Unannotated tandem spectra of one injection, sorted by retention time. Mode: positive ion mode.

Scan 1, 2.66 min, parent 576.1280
(105.034 45) (174.015 45) (180.061 47)
(192.032 169) (210.044 354) (217.981 50)
(228.054 169) (236.025 176) (246.068 52)
(254.035 317) (255.036 62) (272.013 62)
(272.046 233) (276.043 52) (310.041 55)
(327.098 55) (328.110 45) (330.096 50)
(345.113 64) (347.130 84) (353.153 72)
(371.087 112) (379.989 42) (383.081 117)
(392.681 67) (397.065 174) (397.485 72)
(398.068 55) (415.033 57) (415.083 999)
(415.922 47) (416.076 126) (425.029 50)
(435.022 50) (512.571 45) (520.935 77)

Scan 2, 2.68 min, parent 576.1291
(162.025 63) (180.072 75) (181.020 51)
(192.035 218) (210.043 318) (211.998 61)
(224.029 59) (228.057 264) (236.020 94)
(238.120 70) (242.049 75) (250.826 77)
(254.034 597) (255.029 147) (272.041 150)
(273.046 54) (327.094 61) (327.996 65)
(345.121 70) (345.964 59) (347.126 87)
(353.075 72) (370.041 72) (371.091 98)
(395.128 72) (395.967 68) (396.954 75)
(397.070 232) (398.079 75) (415.083 999)
(416.079 276) (417.029 59) (417.085 133)
(433.105 80) (438.988 68) (458.055 63)

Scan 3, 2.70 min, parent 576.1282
(105.035 47) (158.931 45) (180.068 43)
(192.035 147) (193.040 63) (209.876 69)
(210.045 228) (211.045 118) (218.012 84)
(229.043 49) (236.022 167) (237.028 82)
(253.853 61) (254.035 432) (262.020 55)
(272.043 114) (327.096 53) (327.978 57)
(329.012 43) (333.096 61) (371.100 63)
(373.099 45) (377.065 67) (397.077 416)
(399.066 45) (403.076 47) (414.146 45)
(415.085 999) (416.084 204) (417.104 88)
(419.054 57) (423.045 47) (433.087 47)
(453.034 45) (487.462 51) (569.070 49)

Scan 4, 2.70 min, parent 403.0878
(105.032 244) (142.944 102) (150.000 69)
(157.019 73) (180.062 49) (196.056 73)
(224.029 999) (224.093 296) (225.027 187)
(229.039 65) (232.047 85) (255.015 93)
(272.059 118) (294.012 65) (295.096 179)
(300.086 97) (324.004 110) (335.049 122)
(339.094 93) (340.120 183) (342.976 114)
(346.012 81) (346.064 61) (352.975 69)
(370.863 106) (383.082 93) (384.080 150)
(398.905 65)

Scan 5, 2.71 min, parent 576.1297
(105.036 77) (162.005 41) (165.007 40)
(174.017 41) (180.062 60) (192.033 71)
(210.046 218) (211.043 53) (217.052 37)
(219.031 31) (228.058 200) (236.021 125)
(237.025 44) (254.035 259) (271.993 34)
(272.047 99) (284.069 40) (327.099 115)
(345.117 105) (353.090 36) (357.208 38)
(371.091 62) (376.070 33) (379.202 41)
(383.094 33) (397.073 266) (398.077 57)
(405.054 51) (415.030 64) (415.081 999)
(416.084 145) (417.095 60) (433.088 45)
(453.017 59) (484.480 37) (535.264 51)

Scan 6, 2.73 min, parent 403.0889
(105.031 103) (106.037 87) (148.988 59)
(149.058 115) (162.057 78) (163.911 53)
(178.045 62) (223.981 66) (224.029 999)
(224.094 262) (225.028 94) (226.029 84)
(228.066 50) (251.001 106) (255.045 62)
(255.062 81) (273.013 69) (282.084 84)
(295.099 159) (298.097 119) (307.991 72)
(309.024 56) (313.033 78) (337.110 97)
(338.047 62) (344.077 69) (355.981 62)
(357.015 75) (383.084 172) (383.233 69)
(401.073 69)

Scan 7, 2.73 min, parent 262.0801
(121.088 52) (150.075 40) (159.089 50)
(163.070 47) (180.040 40) (181.972 43)
(192.014 40) (196.051 71) (197.126 43)
(202.048 999) (203.047 102) (210.046 69)
(211.046 52) (228.060 76) (240.022 38)
(242.034 36) (244.006 66) (254.031 161)

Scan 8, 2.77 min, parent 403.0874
(105.038 107) (106.033 52) (139.005 34)
(147.050 49) (154.909 37) (161.834 60)
(162.056 84) (164.061 49) (175.084 67)
(180.065 37) (213.069 24) (215.007 34)
(217.082 30) (224.028 999) (224.094 114)
(225.034 54) (228.064 52) (241.080 45)
(293.085 49) (295.111 92) (304.063 22)
(313.044 43) (316.262 30) (344.074 41)
(344.208 21) (344.275 28) (346.064 67)
(347.072 32) (357.073 22) (369.170 30)
(380.028 37) (383.077 154) (383.195 37)
(401.074 30) (403.089 131)

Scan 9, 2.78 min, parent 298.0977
(84.053 89) (85.076 75) (105.034 202)
(118.068 49) (119.036 81) (126.052 55)
(132.003 95) (136.060 999) (136.173 37)
(137.065 187) (161.128 75) (163.052 55)
(163.973 46) (166.046 81) (181.058 83)
(184.970 78) (201.046 49) (207.987 40)
(224.099 86) (236.156 72) (252.086 86)
(253.002 63) (254.003 69) (255.147 92)
(258.028 49) (284.032 69) (294.693 32)
(296.060 72) (296.115 52) (298.094 654)

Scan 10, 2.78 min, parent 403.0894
(105.033 172) (112.048 132) (134.061 236)
(149.054 88) (162.105 152) (163.069 112)
(180.059 68) (182.987 76) (185.083 128)
(196.010 52) (214.957 96) (223.087 44)
(223.137 84) (224.029 999) (224.091 108)
(225.027 92) (225.102 84) (226.020 64)
(232.047 76) (271.115 96) (284.065 128)
(295.030 68) (295.158 48) (300.064 72)
(301.093 56) (307.966 76) (321.060 76)
(353.962 52) (377.239 64) (382.895 56)
(382.967 68) (383.085 132) (385.921 116)
(400.960 64) (403.084 92)

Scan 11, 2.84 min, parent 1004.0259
(190.950 75) (191.028 52) (258.001 49)
(276.016 101) (290.079 66) (351.992 49)
(380.207 71) (392.978 54) (394.134 66)
(419.056 64) (463.961 61) (548.979 42)
(593.057 54) (595.917 45) (633.439 40)
(658.023 47) (676.918 49) (686.009 42)
(701.917 47) (709.486 71) (744.741 47)
(747.861 57) (794.108 45) (799.847 49)
(813.881 61) (813.931 47) (835.432 54)
(835.960 71) (838.976 42) (847.815 52)
(867.249 42) (872.029 40) (943.990 999)
(944.224 59) (944.980 87) (945.012 101)

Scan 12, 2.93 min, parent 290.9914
(76.022 54) (107.053 47) (108.051 32)
(127.042 56) (133.982 104) (135.076 50)
(165.078 86) (166.110 41) (197.116 38)
(203.006 41) (206.024 70) (211.036 149)
(226.095 47) (229.037 63) (230.048 27)
(230.868 79) (243.109 45) (244.059 63)
(248.998 27) (250.977 45) (257.026 77)
(266.944 75) (267.015 54) (271.098 41)
(274.888 54) (275.049 52) (284.919 52)
(289.092 52) (289.218 43) (290.991 999)

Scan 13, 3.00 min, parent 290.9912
(83.085 67) (127.041 128) (153.015 47)
(164.042 61) (182.068 82) (186.935 70)
(196.969 44) (206.078 70) (211.031 224)
(212.019 58) (213.045 70) (221.070 99)
(230.040 105) (239.024 64) (245.125 64)
(263.106 47) (266.019 67) (268.018 64)
(268.044 76) (270.026 79) (289.083 44)
(289.126 67) (289.166 61) (290.992 999)

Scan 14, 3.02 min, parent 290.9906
(83.047 146) (122.027 251) (127.041 90)
(130.050 101) (130.073 71) (133.059 64)
(139.001 97) (153.091 94) (163.120 60)
(164.034 243) (172.066 75) (180.993 79)
(204.970 79) (211.037 296) (212.042 138)
(227.200 101) (228.121 82) (229.052 79)
(229.177 67) (230.039 153) (233.086 79)
(240.032 112) (245.121 75) (245.918 41)
(249.000 86) (257.062 79) (257.973 79)
(260.997 82) (266.916 60) (267.023 116)
(270.949 97) (274.151 67) (275.170 101)
(279.022 131) (290.989 999)

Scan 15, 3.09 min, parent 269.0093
(80.049 70) (106.061 105) (116.063 37)
(126.055 77) (143.027 75) (143.999 58)
(155.045 84) (162.050 49) (171.044 203)
(180.057 49) (188.110 51) (189.051 999)
(190.056 95) (191.055 68) (207.064 70)
(208.052 88) (216.054 35) (217.052 58)
(221.055 47) (229.038 65) (232.079 56)
(241.114 49) (247.079 51) (250.995 37)
(251.103 56) (267.080 44) (267.172 63)
(269.007 626)

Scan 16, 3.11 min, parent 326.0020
(147.114 51) (151.072 51) (177.128 41)
(187.005 260) (190.959 47) (197.049 49)
(201.102 41) (205.018 205) (205.264 59)
(208.023 53) (209.026 168) (210.053 59)
(212.068 47) (218.979 49) (223.027 595)
(230.025 42) (234.973 44) (241.039 293)
(245.045 59) (246.041 110) (252.004 44)
(259.049 97) (261.033 88) (264.002 41)
(264.049 59) (265.010 42) (267.267 41)
(280.002 47) (288.127 42) (295.020 70)
(302.996 70) (306.175 46) (308.205 61)
(308.992 54) (320.993 999) (324.184 51)

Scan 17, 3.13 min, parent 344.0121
(105.041 120) (121.066 999) (127.037 144)
(130.068 144) (145.063 216) (163.072 120)
(167.071 211) (167.128 144) (169.117 154)
(205.014 274) (215.077 130) (217.088 135)
(221.001 120) (223.029 447) (238.093 130)
(238.996 552) (240.002 178) (241.012 163)
(241.036 461) (242.046 125) (243.063 178)
(256.970 130) (257.002 154) (261.077 120)
(264.093 144) (264.834 125) (271.064 154)
(283.275 144) (302.105 125) (318.958 125)
(319.214 135) (320.991 692) (324.036 130)
(336.963 255) (342.101 159) (342.212 207)

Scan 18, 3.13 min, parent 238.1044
(91.053 81) (130.091 124) (131.013 143)
(133.065 139) (137.064 148) (139.088 53)
(140.071 81) (164.118 115) (191.048 172)
(193.118 172) (196.087 81) (207.095 120)
(219.101 139) (222.105 86) (225.037 153)
(228.037 120) (229.080 115) (233.942 120)
(238.106 999)

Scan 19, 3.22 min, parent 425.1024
(125.059 94) (161.033 94) (167.039 99)
(181.054 90) (187.097 116) (188.034 90)
(195.013 107) (206.049 189) (207.058 90)
(208.079 137) (224.066 141) (225.079 103)
(231.014 120) (232.025 274) (235.061 94)
(236.091 99) (240.872 99) (241.035 111)
(245.131 111) (248.062 99) (248.089 111)
(250.041 232) (262.016 146) (268.046 296)
(286.062 193) (290.797 111) (330.110 141)
(355.130 201) (365.128 111) (376.009 150)
(381.090 116) (392.132 111) (397.109 99)
(410.092 111) (423.111 201) (425.103 999)

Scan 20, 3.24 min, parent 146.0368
(79.965 154) (91.058 525) (119.050 999)
(119.974 282) (122.019 359) (124.020 359)
(128.953 423) (136.073 166)

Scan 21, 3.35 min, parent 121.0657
(93.072 102) (110.035 72) (121.065 999)

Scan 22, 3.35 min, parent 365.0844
(97.027 79) (107.088 79) (109.019 96)
(123.115 86) (133.092 125) (137.061 76)
(149.061 99) (149.099 158) (151.064 82)
(159.009 82) (159.070 86) (162.020 73)
(164.073 79) (167.069 96) (167.108 145)
(168.110 247) (185.116 280) (189.049 518)
(192.112 89) (194.096 125) (199.019 208)
(203.004 198) (203.128 280) (219.044 82)
(230.131 86) (246.061 82) (266.035 92)
(288.942 79) (293.981 86) (304.985 115)
(327.151 105) (332.650 109) (345.100 92)
(363.164 531) (363.220 162) (365.082 999)

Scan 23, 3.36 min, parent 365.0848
(82.037 116) (85.030 154) (97.022 116)
(97.065 121) (114.057 159) (120.076 154)
(149.093 135) (154.039 116) (167.113 270)
(179.048 130) (188.124 116) (189.050 830)
(192.070 179) (197.984 116) (198.997 193)
(199.020 512) (201.028 106) (203.126 222)
(207.065 265) (214.051 140) (269.047 106)
(277.125 135) (283.075 121) (285.071 140)
(285.142 116) (290.086 121) (299.127 183)
(322.067 106) (324.078 125) (340.070 106)
(349.123 125) (349.997 154) (363.114 130)
(363.159 309) (363.323 106) (365.087 999)

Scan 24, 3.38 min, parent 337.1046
(80.946 64) (83.049 64) (84.082 78)
(85.018 86) (101.023 72) (120.083 67)
(131.033 75) (135.079 80) (137.002 62)
(144.952 64) (153.088 62) (155.095 72)
(159.030 107) (161.018 99) (162.054 849)
(163.047 72) (164.061 78) (166.091 83)
(171.117 70) (186.971 70) (189.018 88)
(207.114 83) (209.102 62) (219.257 64)
(225.037 86) (246.091 94) (251.138 86)
(259.047 96) (271.075 78) (278.030 72)
(279.136 195) (283.168 80) (289.148 78)
(312.020 158) (335.074 64) (337.103 999)

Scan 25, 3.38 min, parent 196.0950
(76.037 71) (112.016 103) (123.082 67)
(136.026 120) (148.965 128) (150.087 174)
(151.094 64) (158.997 113) (165.110 89)
(174.983 85) (196.092 999)

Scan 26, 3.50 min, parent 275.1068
(84.050 87) (104.055 87) (107.047 90)
(109.067 143) (116.072 999) (132.102 121)
(144.041 90) (151.072 75) (160.029 113)
(161.098 106) (183.923 87) (186.058 121)
(190.987 87) (191.054 75) (199.102 79)
(207.970 106) (210.115 128) (214.053 75)
(218.005 94) (221.118 87) (227.112 132)
(228.955 106) (232.918 79) (233.059 87)
(238.034 87) (238.136 75) (246.057 132)
(247.114 189) (252.043 79) (252.085 98)
(255.092 102) (258.057 109) (264.040 79)
(268.039 98) (273.180 226) (275.106 411)

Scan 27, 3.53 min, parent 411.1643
(107.049 60) (120.080 50) (123.045 52)
(125.988 89) (141.022 55) (158.028 80)
(162.095 77) (165.053 65) (173.983 55)
(185.149 50) (188.062 50) (199.066 50)
(202.008 67) (217.095 62) (224.947 77)
(233.141 80) (242.063 52) (249.109 82)
(251.963 50) (265.053 109) (275.117 52)
(291.167 57) (321.182 70) (323.151 70)
(334.719 57) (339.116 60) (343.014 62)
(350.083 92) (350.895 60) (365.987 57)
(366.954 52) (368.096 87) (373.117 55)
(394.125 62) (409.182 164) (411.162 999)

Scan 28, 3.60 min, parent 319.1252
(125.098 53) (128.061 41) (141.028 53)
(161.054 41) (165.010 45) (171.028 51)
(179.025 51) (185.135 67) (186.104 61)
(189.077 51) (189.120 67) (202.052 47)
(209.041 47) (215.118 41) (226.127 51)
(227.057 49) (231.115 227) (232.093 47)
(234.034 43) (237.072 53) (239.862 69)
(240.140 43) (243.034 45) (245.065 57)
(252.950 43) (262.112 47) (263.944 47)
(268.037 49) (289.056 53) (295.064 55)
(300.069 57) (301.109 124) (303.132 63)
(303.288 57) (317.066 59) (319.124 999)

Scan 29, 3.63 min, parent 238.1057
(116.004 36) (123.045 73) (129.996 67)
(137.106 134) (169.933 45) (195.913 48)
(197.120 76) (201.039 67) (203.064 53)
(213.920 70) (217.071 59) (229.081 45)
(232.058 87) (235.037 106) (238.102 999)

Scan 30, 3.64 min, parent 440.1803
(130.064 81) (131.047 49) (137.096 36)
(141.010 38) (182.101 45) (185.011 41)
(186.989 45) (204.037 49) (204.071 32)
(208.097 79) (230.160 38) (233.087 97)
(241.093 32) (248.088 40) (254.999 63)
(255.043 103) (255.076 999) (256.030 43)
(256.076 185) (262.089 86) (263.078 29)
(264.087 31) (267.089 29) (270.148 50)
(278.103 29) (291.097 54) (296.117 32)
(297.115 43) (305.013 29) (307.058 27)
(315.128 49) (365.045 32) (378.145 47)
(399.200 38) (415.235 32) (438.113 49)

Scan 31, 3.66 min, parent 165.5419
(84.960 178) (130.026 84) (130.064 317)
(136.026 110) (149.095 155) (150.052 68)
(154.035 595) (163.001 97) (163.038 999)

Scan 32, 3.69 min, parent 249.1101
(76.040 39) (81.072 27) (107.088 50)
(125.092 38) (130.065 375) (131.063 75)
(132.046 26) (148.109 18) (173.036 36)
(187.089 63) (188.129 63) (189.136 35)
(201.097 41) (209.115 30) (213.046 32)
(214.776 32) (216.125 41) (220.096 29)
(222.104 21) (227.091 54) (231.063 41)
(231.088 47) (232.117 26) (233.055 54)
(233.092 253) (241.027 32) (241.074 24)
(247.098 48) (249.109 999)

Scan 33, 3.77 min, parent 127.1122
(84.081 92) (84.962 75) (99.000 115)
(104.040 40) (109.099 212) (115.011 42)
(127.112 999)

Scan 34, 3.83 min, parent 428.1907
(98.987 11) (120.998 13) (135.036 10)
(137.018 20) (163.037 12) (165.157 13)
(166.058 11) (171.079 11) (179.033 11)
(180.146 11) (182.049 16) (199.009 12)
(199.073 45) (201.040 12) (223.035 15)
(227.071 33) (227.120 11) (234.101 11)
(237.048 11) (248.128 69) (250.143 20)
(251.035 11) (255.007 20) (255.065 999)
(256.073 46) (266.181 13) (274.116 11)
(300.132 11) (313.111 13) (315.124 14)
(341.094 11) (345.176 15) (386.681 14)
(390.198 11) (426.207 14) (428.192 175)

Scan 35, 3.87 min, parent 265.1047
(81.073 66) (130.166 105) (131.054 61)
(135.118 53) (136.935 53) (152.071 72)
(162.999 72) (172.992 36) (195.123 64)
(197.012 64) (205.836 69) (207.092 83)
(216.973 53) (220.039 89) (221.116 42)
(224.975 64) (227.082 72) (247.132 69)
(265.106 999)

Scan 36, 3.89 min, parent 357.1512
(75.935 30) (85.025 41) (123.043 46)
(133.103 46) (153.053 41) (185.042 46)
(190.996 43) (195.012 62) (195.098 529)
(196.099 20) (197.084 39) (201.124 51)
(201.801 28) (209.070 26) (215.107 53)
(216.140 36) (224.995 44) (229.162 67)
(234.146 38) (259.806 20) (293.151 53)
(299.162 31) (304.124 46) (305.941 51)
(314.120 28) (315.104 23) (315.985 31)
(340.037 28) (340.086 30) (342.139 31)
(354.072 26) (355.056 33) (355.149 74)
(355.249 74) (355.289 41) (357.154 999)

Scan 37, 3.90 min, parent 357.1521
(97.023 28) (119.086 30) (148.073 50)
(156.104 39) (157.061 52) (158.969 41)
(160.060 41) (166.091 64) (185.057 55)
(186.044 32) (190.085 57) (195.098 699)
(196.024 30) (196.104 75) (201.113 52)
(215.098 57) (219.110 50) (227.122 48)
(234.038 36) (249.008 41) (254.045 41)
(258.108 39) (261.159 46) (262.037 41)
(287.082 32) (288.922 30) (290.012 36)
(291.195 39) (292.084 50) (296.119 39)
(297.128 41) (305.090 48) (327.080 41)
(355.130 46) (355.172 59) (357.151 999)

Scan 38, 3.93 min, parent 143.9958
(81.070 284) (83.019 221) (105.068 294)
(109.103 620) (117.963 252) (122.019 999)
(126.092 221) (141.033 294)

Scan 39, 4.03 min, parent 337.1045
(80.944 160) (109.101 175) (120.001 112)
(152.073 112) (175.004 107) (175.121 150)
(185.134 121) (186.047 121) (208.959 107)
(209.071 107) (211.134 92) (215.135 150)
(234.051 199) (235.150 126) (240.135 126)
(240.957 126) (256.114 102) (256.140 102)
(269.030 150) (275.113 92) (276.097 170)
(285.191 407) (289.066 116) (297.056 97)
(297.281 141) (298.094 112) (303.171 116)
(303.191 97) (314.146 136) (315.045 150)
(317.173 107) (318.012 179) (319.068 112)
(320.157 107) (334.997 116) (337.101 999)

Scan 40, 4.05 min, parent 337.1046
(81.068 75) (95.082 100) (99.078 69)
(105.035 56) (122.025 85) (127.075 91)
(133.061 69) (140.114 75) (159.081 103)
(160.064 125) (163.079 66) (171.078 88)
(179.934 78) (181.092 60) (202.042 72)
(213.106 103) (220.068 72) (225.141 63)
(234.095 94) (239.129 78) (241.072 69)
(247.150 78) (250.086 53) (269.024 94)
(269.079 78) (273.015 56) (277.202 103)
(293.028 72) (293.110 63) (303.196 69)
(307.061 69) (309.097 56) (320.289 88)
(335.017 75) (335.160 63) (337.104 999)

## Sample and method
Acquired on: maXis
Preparation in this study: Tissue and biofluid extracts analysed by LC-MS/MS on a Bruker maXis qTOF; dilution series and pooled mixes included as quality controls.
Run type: pooled QC
Project: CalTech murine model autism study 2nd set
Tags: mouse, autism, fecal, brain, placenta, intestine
